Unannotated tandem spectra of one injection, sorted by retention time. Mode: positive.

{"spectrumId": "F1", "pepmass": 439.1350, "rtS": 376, "productMz": [256.2249, 256.2374, 257.2323, 157.0502, 149.0229, 215.0892, 207.0683, 238.2132, 149.0333, 239.2236, 257.2416, 366.1091, 265.0979, 135.1154, 210.1494, 357.1094, 99.0123, 265.1508, 315.1248, 201.1749, 404.3549, 358.1789, 107.0913, 215.0549, 151.0764, 138.1276, 358.2213, 83.0868], "y": [100, 42, 28, 23, 23, 19, 17, 17, 12, 10, 9, 7, 7, 6, 6, 5, 5, 5, 5, 5, 5, 4, 4, 4, 4, 4, 4, 4]}

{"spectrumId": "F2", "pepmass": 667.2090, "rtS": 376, "productMz": [461.1372, 421.1095, 265.1140, 435.1145, 659.0054, 435.1316, 359.7766, 658.9760, 627.3403, 498.4002, 555.3124, 659.2994, 496.3815, 567.9168, 600.7465, 265.1059, 609.1824, 421.1847, 490.1096, 640.7529, 658.4897, 636.8393, 149.0175, 331.7515, 566.9156, 585.9613, 120.0807, 329.1880], "y": [100, 80, 66, 66, 64, 56, 42, 39, 36, 35, 35, 35, 33, 32, 30, 30, 30, 29, 29, 29, 28, 26, 25, 24, 24, 23, 22, 22]}

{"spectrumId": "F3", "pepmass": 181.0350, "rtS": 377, "productMz": [152.0630, 153.0705, 153.0642, 98.9611, 165.0742, 151.0546, 97.0577, 98.9674, 167.0720, 165.0660, 165.0414, 127.0530, 91.0584, 164.0705, 140.0470, 166.0689, 131.0214, 77.0427, 81.0769, 141.0672, 103.0513, 87.0031, 166.0876, 140.0534, 92.0576, 71.0164, 179.0918, 166.0783], "y": [100, 29, 11, 11, 10, 10, 8, 7, 7, 5, 5, 5, 4, 4, 3, 3, 3, 3, 3, 3, 3, 3, 2, 2, 2, 2, 2, 2]}

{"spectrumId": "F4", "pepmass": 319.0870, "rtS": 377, "productMz": [159.0113, 129.0688, 104.0622, 193.1562, 121.0659, 91.0547, 259.1851, 103.0540, 299.8656, 67.0579, 175.0769, 105.0641, 164.0766, 213.0721, 279.1130, 190.0772, 194.1198, 212.2358, 149.0613, 93.0682, 129.0730, 186.1319, 223.0211, 117.0728, 135.0464, 215.1091, 105.0364, 108.0508], "y": [100, 23, 20, 17, 15, 15, 15, 14, 12, 10, 10, 10, 10, 10, 10, 9, 9, 9, 9, 8, 8, 8, 8, 8, 8, 7, 7, 7]}

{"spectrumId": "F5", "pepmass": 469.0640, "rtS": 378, "productMz": [114.0909, 204.9821, 265.1071, 114.1005, 263.0233, 149.0241, 207.0708, 296.2480, 196.1757, 268.2145, 305.2566, 304.7577, 160.9895, 325.2119, 207.0627, 112.1098, 414.3779, 265.2312, 209.1647, 114.1055, 100.1111, 197.1300, 266.2172, 229.0615, 268.7158, 296.7533, 388.1555, 397.3253], "y": [100, 95, 39, 30, 29, 25, 22, 22, 21, 19, 16, 16, 15, 15, 15, 15, 15, 14, 14, 14, 14, 13, 13, 12, 12, 12, 12, 11]}

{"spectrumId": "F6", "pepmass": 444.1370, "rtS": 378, "productMz": [345.0571, 273.0788, 345.0686, 239.1151, 215.0916, 278.1346, 231.0852, 247.0533, 149.0228, 384.2986, 209.1601, 114.0913, 265.1107, 362.2495, 427.2723, 207.0639, 273.0638, 208.0678, 274.0749, 344.1512, 426.1897, 346.0549, 265.0994, 87.0433, 404.1505, 157.0502, 185.0909, 312.1919], "y": [100, 42, 36, 22, 17, 16, 15, 14, 12, 9, 9, 9, 8, 8, 7, 7, 7, 7, 6, 6, 6, 6, 6, 5, 5, 5, 5, 5]}

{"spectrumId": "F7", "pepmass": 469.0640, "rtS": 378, "productMz": [204.9811, 114.0922, 265.1088, 248.2207, 268.2110, 149.0236, 266.2105, 210.1506, 452.3597, 265.2422, 207.0615, 263.0295, 295.1150, 283.2376, 112.1134, 160.9925, 397.3158, 429.2347, 378.3211, 100.1166, 166.1230, 378.3076, 107.0949, 266.7138, 100.1098, 196.1778, 304.7563, 397.2995], "y": [100, 85, 51, 32, 32, 29, 27, 27, 25, 24, 24, 24, 23, 21, 20, 19, 18, 18, 16, 16, 16, 16, 15, 14, 14, 13, 13, 13]}

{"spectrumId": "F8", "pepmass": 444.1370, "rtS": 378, "productMz": [345.0550, 149.0270, 247.0600, 278.1371, 114.0937, 346.0688, 207.0654, 228.1707, 332.7944, 345.0761, 427.1631, 149.0168, 274.1751, 274.0827, 252.0755, 265.1135, 273.0780, 328.1446, 265.1005, 135.0426, 143.0527, 181.0662, 220.1877, 346.0590, 273.0662, 239.1143, 323.2473, 260.1310], "y": [100, 33, 31, 25, 23, 22, 21, 19, 19, 18, 18, 18, 18, 18, 18, 17, 17, 16, 16, 16, 15, 14, 14, 14, 13, 13, 12, 12]}

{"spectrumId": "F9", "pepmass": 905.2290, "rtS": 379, "productMz": [475.0981, 327.0816, 476.0993, 453.1260, 453.1086, 121.0286, 121.0214, 454.1189, 328.0886, 269.0388, 454.1378], "y": [100, 26, 16, 6, 6, 3, 3, 2, 2, 2, 1]}

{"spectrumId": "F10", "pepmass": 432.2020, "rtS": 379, "productMz": [270.1787, 187.0918, 149.0235, 265.1086, 187.0833, 114.0926, 173.1461, 432.1963, 271.1790, 334.1341, 255.1534, 252.0639, 207.0655, 251.1428, 333.1216, 323.1444, 208.0749, 270.1645, 160.0742, 105.0324, 391.2124, 265.1178, 415.3110, 192.1895, 323.2536, 203.1514, 232.1048, 316.1942], "y": [100, 90, 80, 71, 63, 48, 43, 43, 43, 39, 35, 34, 32, 30, 30, 29, 28, 26, 26, 26, 25, 24, 24, 23, 22, 21, 21, 21]}

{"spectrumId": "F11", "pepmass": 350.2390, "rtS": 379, "productMz": [135.1158, 332.2666, 266.1016, 114.0975, 135.1234, 114.0899, 195.1439, 195.1347, 107.0834, 314.2126, 107.0898, 177.1292, 269.1356, 203.0682, 148.0956, 271.1737, 305.1798, 126.0410, 114.0840, 332.2486, 240.1792, 112.1126, 113.1101, 208.1292, 251.0968, 153.0649, 193.1487, 114.0624], "y": [100, 68, 49, 44, 43, 37, 29, 27, 26, 24, 24, 23, 22, 18, 18, 18, 18, 18, 17, 16, 15, 14, 14, 14, 14, 14, 14, 14]}

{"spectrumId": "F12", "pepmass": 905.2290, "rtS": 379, "productMz": [475.0986, 327.0847, 453.1174, 476.1049, 121.0231, 328.0838, 897.4969, 269.0453, 454.1170, 121.0322], "y": [100, 27, 15, 14, 5, 3, 3, 2, 1, 1]}

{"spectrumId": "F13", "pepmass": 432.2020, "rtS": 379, "productMz": [187.0943, 187.0844, 270.1709, 149.0256, 150.0317, 265.1064, 207.0741, 209.0816, 351.1765, 329.1543, 270.1873, 202.0563, 160.0742, 266.1056, 333.1269, 316.2015, 263.1293, 179.1029, 266.1428, 312.2736, 376.0739, 291.1193, 97.0926, 149.1309, 415.1574, 163.1098, 294.0385, 350.2267], "y": [100, 93, 85, 65, 59, 49, 37, 36, 35, 28, 28, 26, 26, 26, 26, 23, 21, 21, 21, 21, 21, 20, 19, 19, 19, 19, 19, 19]}

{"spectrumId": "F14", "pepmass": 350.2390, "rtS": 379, "productMz": [135.1151, 114.0947, 195.1385, 332.2673, 135.1253, 112.1107, 114.0895, 275.0838, 156.1390, 93.0697, 138.1350, 266.1028, 266.2171, 332.2492, 184.1272, 68.0550, 148.1257, 159.1295, 269.1249, 326.2934, 334.1709, 214.2063, 261.1530, 161.0175, 122.0639, 292.1562, 211.0576, 248.2072], "y": [100, 87, 78, 69, 65, 37, 36, 35, 31, 29, 27, 26, 26, 26, 25, 24, 24, 23, 23, 22, 22, 21, 21, 19, 18, 18, 18, 18]}

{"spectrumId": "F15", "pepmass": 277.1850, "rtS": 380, "productMz": [91.0540, 93.0722, 79.0565, 133.1031, 105.0698, 119.0891, 107.0835, 93.0678, 121.1063, 107.0893, 147.1233, 55.0557, 195.0876, 94.0750, 67.0565, 161.1344, 201.0473, 217.2002, 83.0875, 165.1269, 131.0819, 77.0389, 171.1233, 259.2122, 135.1193, 94.0822, 81.0730, 95.0846], "y": [100, 99, 76, 71, 65, 61, 56, 50, 40, 38, 35, 30, 29, 29, 28, 28, 28, 27, 26, 26, 26, 25, 22, 21, 21, 20, 20, 19]}

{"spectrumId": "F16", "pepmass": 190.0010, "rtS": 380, "productMz": [175.0088, 120.0029, 147.0151, 146.0074, 175.0187, 118.0680, 176.0140, 121.0095, 129.0602, 128.0514, 91.0546, 148.0173, 143.0385, 162.0352, 130.0633, 117.0524, 164.0636, 130.0566, 144.0428, 149.0496, 105.0750, 135.0818, 148.0437, 115.0422, 130.0741, 148.0242, 128.0606, 89.0409], "y": [100, 89, 79, 36, 26, 22, 8, 8, 7, 6, 5, 5, 4, 3, 3, 3, 3, 2, 2, 2, 2, 2, 2, 2, 2, 2, 1, 1]}

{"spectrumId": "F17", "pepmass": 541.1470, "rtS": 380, "productMz": [421.1129, 207.0650, 393.1550, 273.0992, 317.1033, 247.0598, 331.1211, 215.0595, 215.0514, 265.1165, 483.1261, 305.1028, 403.0948, 289.1105, 273.0911, 375.1402, 524.2228, 229.0454, 349.1084, 121.0765, 149.0177, 393.1429, 243.1337, 505.1995, 149.0271, 305.0909, 139.0758, 422.1252], "y": [100, 17, 15, 14, 13, 11, 11, 9, 9, 8, 7, 7, 7, 6, 6, 6, 6, 6, 6, 5, 5, 5, 5, 5, 5, 5, 5, 5]}

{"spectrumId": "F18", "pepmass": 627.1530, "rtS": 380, "productMz": [265.1085, 375.1032, 413.1250, 375.1196, 207.0653, 149.0293, 305.1018, 403.0995, 421.1079, 479.1777, 413.1102, 215.1055, 207.0723, 479.1489, 363.0746, 414.1206, 561.2961, 478.2965, 266.1081, 432.8225, 540.7306, 403.1669, 215.0421, 278.1153, 179.0241, 339.1680, 376.1346, 215.0965], "y": [100, 59, 27, 21, 16, 13, 13, 13, 12, 10, 10, 9, 8, 8, 8, 7, 7, 7, 7, 7, 7, 7, 7, 6, 6, 6, 6, 6]}

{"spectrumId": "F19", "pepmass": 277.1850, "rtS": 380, "productMz": [91.0549, 93.0705, 107.0840, 201.0464, 105.0693, 195.0954, 121.1008, 109.1009, 147.1169, 81.0683, 79.0543, 119.0829, 67.0554, 133.0993, 105.0740, 81.0729, 201.0382, 135.1234, 115.0562, 95.0503, 93.0799, 109.0653, 157.1030, 107.0906, 133.1100, 181.0534, 178.1312, 95.0882], "y": [100, 90, 34, 32, 32, 29, 27, 24, 20, 20, 20, 19, 17, 16, 15, 15, 13, 13, 12, 12, 12, 12, 12, 11, 11, 11, 11, 10]}

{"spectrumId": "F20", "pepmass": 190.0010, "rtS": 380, "productMz": [175.0098, 120.0050, 147.0137, 146.0068, 118.0671, 147.0234, 129.0636, 176.0120, 105.0723, 157.0537, 128.0573, 164.0632, 129.0797, 91.0577, 143.0640, 128.0499, 117.0548, 162.0352, 129.0529, 143.0918, 107.0839, 163.0553, 103.0434, 148.0180, 121.0028, 150.0475, 128.0408, 162.0804], "y": [100, 98, 54, 42, 17, 13, 12, 7, 6, 5, 5, 5, 4, 4, 4, 4, 4, 3, 3, 3, 2, 2, 2, 2, 2, 2, 2, 2]}

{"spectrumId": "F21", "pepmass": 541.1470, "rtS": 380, "productMz": [421.1117, 273.0970, 393.1567, 483.1360, 422.1114, 207.0689, 335.1135, 247.0640, 241.0585, 215.0588, 149.0226, 317.0983, 215.0462, 305.0931, 502.3267, 403.0976, 305.1097, 229.0636, 265.1019, 363.0770, 241.0451, 219.1042, 375.1193, 482.2613, 419.1620, 349.1123, 381.1737, 422.1304], "y": [100, 45, 21, 18, 12, 12, 12, 12, 10, 10, 10, 9, 8, 7, 7, 6, 5, 5, 5, 5, 4, 4, 4, 4, 4, 4, 3, 3]}

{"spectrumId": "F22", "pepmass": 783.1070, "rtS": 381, "productMz": [411.0424, 395.2484, 453.0988, 353.0034, 207.0622, 207.0718, 412.0462, 411.1874, 265.1079, 722.8475, 455.2742, 559.0438, 591.5900, 177.0826, 745.8768, 635.3314, 412.2159], "y": [100, 58, 51, 43, 41, 27, 27, 26, 25, 25, 24, 24, 24, 22, 22, 21, 18]}

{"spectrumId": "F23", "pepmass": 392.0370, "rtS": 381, "productMz": [149.0240, 207.0679, 149.0356, 208.0765, 357.2415, 114.0962, 310.1597, 311.1609, 264.1223, 159.1488, 310.1811, 278.1805, 333.1440, 169.0549, 114.0885, 293.2218, 151.0307, 298.0452, 150.0317, 351.1548, 169.1653, 284.2180, 361.0898, 127.0784, 138.0615, 346.2762, 121.0277, 343.2068], "y": [100, 37, 23, 18, 14, 14, 13, 12, 11, 10, 10, 9, 9, 9, 9, 8, 8, 8, 8, 8, 8, 8, 8, 7, 7, 7, 7, 7]}

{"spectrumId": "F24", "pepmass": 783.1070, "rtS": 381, "productMz": [411.0397, 207.0672, 767.4560, 617.1017, 559.0539, 547.1608, 594.2498, 207.0801, 265.1078, 765.1139, 569.2497, 583.2565, 544.3101, 619.3908, 629.7266, 759.4470, 558.7522, 353.0008, 371.1171, 677.2266, 208.0674, 587.3418, 519.7936, 544.6218, 353.0202], "y": [100, 68, 21, 19, 13, 13, 13, 12, 11, 11, 11, 10, 10, 9, 9, 9, 9, 9, 9, 9, 8, 8, 8, 8, 8]}

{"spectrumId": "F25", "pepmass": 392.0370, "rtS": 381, "productMz": [149.0263, 207.0649, 374.2068, 311.1510, 209.0816, 351.1787, 112.1146, 375.2191, 150.0271, 219.1238, 189.0652, 309.2116, 265.1112, 121.0308, 198.1436, 135.0492, 212.2160, 105.0704, 139.1341, 374.1084, 349.2101, 208.0722, 114.1033, 351.1902, 275.2051, 114.0946, 188.1175, 235.1441], "y": [100, 82, 27, 21, 20, 18, 15, 14, 13, 13, 12, 12, 12, 12, 12, 11, 11, 11, 11, 11, 10, 10, 10, 10, 9, 9, 9, 9]}

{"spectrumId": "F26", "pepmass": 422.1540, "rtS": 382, "productMz": [149.0245, 256.1533, 98.0243, 207.0658, 180.1066, 156.0673, 170.1197, 116.0362, 180.0983, 257.1631, 139.0424, 174.0743, 238.1513, 288.1632, 174.0842, 159.0338, 230.1189, 238.1370, 208.0778, 83.0849, 128.0678, 216.0930, 150.0320, 128.0739, 157.0484, 208.0657, 174.0564, 99.0300], "y": [100, 98, 76, 56, 42, 41, 33, 27, 23, 22, 14, 13, 11, 10, 9, 8, 7, 7, 7, 6, 6, 6, 6, 6, 6, 6, 6, 6]}

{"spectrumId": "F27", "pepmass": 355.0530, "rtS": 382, "productMz": [297.0394, 149.0236, 298.0442, 189.0545, 150.0271, 274.1239, 281.0458, 103.0169, 121.0334, 274.1366], "y": [100, 56, 14, 6, 3, 2, 2, 1, 1, 1]}

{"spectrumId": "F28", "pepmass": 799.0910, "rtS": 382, "productMz": [207.0655, 799.0941, 781.0821, 427.0156, 149.0244, 633.0674, 782.0744, 208.0675, 575.0275, 634.0735, 368.9742, 428.0170, 429.0174, 780.0777, 189.0532, 150.0304, 576.0313], "y": [100, 61, 30, 12, 9, 9, 6, 6, 4, 3, 2, 2, 2, 2, 1, 1, 1]}

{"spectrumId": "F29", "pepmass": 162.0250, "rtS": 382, "productMz": [65.0389, 121.0285, 117.0561, 75.0201, 94.0688, 128.0492, 134.0930, 105.0770, 122.0305, 93.0342, 147.1018, 119.0677, 119.0858, 75.0260, 103.0260, 106.0709, 116.0586, 148.0367, 117.0714, 132.0378, 146.0712, 92.0561, 127.0611, 89.0396, 105.0046, 119.0491, 129.0664, 77.0373], "y": [100, 34, 12, 9, 9, 9, 7, 7, 7, 6, 6, 5, 5, 5, 5, 5, 4, 4, 4, 4, 4, 4, 4, 3, 3, 3, 3, 3]}

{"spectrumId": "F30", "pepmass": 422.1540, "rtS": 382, "productMz": [256.1562, 98.0250, 149.0237, 207.0642, 174.0748, 180.1056, 238.1457, 230.1215, 156.0698, 116.0349, 149.0345, 279.0880, 198.1127, 180.0955, 170.1157, 154.1224, 207.0735, 288.1632, 150.0253, 156.0613, 189.0590, 170.1234, 87.0419, 121.0331, 70.0271, 100.1204, 135.0854, 257.1601], "y": [100, 96, 90, 34, 31, 26, 22, 21, 19, 17, 15, 13, 12, 12, 12, 12, 12, 11, 11, 11, 9, 9, 9, 7, 7, 7, 6, 6]}

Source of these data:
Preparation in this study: Root exudates analyzed by UPLC coupled to Xevo G2-XS Q-TOF mass spectrometer in fast DDA mode.
Study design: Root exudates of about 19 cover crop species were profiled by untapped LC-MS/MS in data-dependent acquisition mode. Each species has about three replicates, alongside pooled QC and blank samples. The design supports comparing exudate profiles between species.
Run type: pooled QC
Project: CoverCrop RootExudates LCMS/MS DDA
Accession: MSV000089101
